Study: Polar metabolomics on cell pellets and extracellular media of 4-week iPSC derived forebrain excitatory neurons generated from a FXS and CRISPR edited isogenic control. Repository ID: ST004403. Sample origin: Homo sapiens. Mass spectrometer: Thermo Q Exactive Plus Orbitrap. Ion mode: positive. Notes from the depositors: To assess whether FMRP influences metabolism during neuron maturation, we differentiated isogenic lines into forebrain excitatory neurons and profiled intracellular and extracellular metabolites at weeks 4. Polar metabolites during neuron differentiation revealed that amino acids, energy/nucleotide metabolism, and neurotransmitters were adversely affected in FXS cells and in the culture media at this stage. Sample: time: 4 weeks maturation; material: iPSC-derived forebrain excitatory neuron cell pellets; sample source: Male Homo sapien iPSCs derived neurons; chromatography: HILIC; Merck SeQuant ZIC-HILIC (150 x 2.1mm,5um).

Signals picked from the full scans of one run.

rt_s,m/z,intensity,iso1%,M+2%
958,238.180,5.2e4,-,-
960,164.930,4.8e5,-,-
960,167.154,5.7e4,-,-
960,309.227,4.8e4,-,-
960,179.118,4.2e4,-,-
960,200.165,4.1e4,-,-
960,112.040,3.9e4,-,-
960,211.097,3.9e4,-,-
961,120.973,1.7e5,-,-
961,188.129,6.2e4,-,-
961,393.297,5.1e4,-,-
961,121.101,4.1e4,-,-
961,88.079,4.1e4,-,-
961,177.128,4.0e4,-,-
961,136.112,4.0e4,-,-
961,378.874,3.7e4,-,-
963,212.165,6.6e4,-,-
963,188.942,5.5e4,-,-
963,115.076,4.0e4,-,-
964,339.264,2.8e5,20,-
964,143.040,2.7e5,-,-
964,182.024,6.7e4,-,-
964,223.169,6.2e4,-,-
964,200.128,6.1e4,-,-
964,284.889,5.6e4,-,-
964,286.310,5.3e4,-,-
964,160.116,4.4e4,-,-
964,160.965,4.1e4,-,-
964,429.278,4.1e4,-,-
964,202.918,3.3e4,-,-
965,147.169,5.7e4,-,-
965,237.196,5.2e4,-,-
965,389.345,4.8e4,-,-
965,168.066,4.6e4,-,-
965,132.121,4.5e4,-,-
967,186.944,3.0e5,14,-
967,113.060,6.0e4,-,-
967,182.081,4.7e4,-,-
967,209.165,4.1e4,-,-
967,202.886,3.8e4,-,-
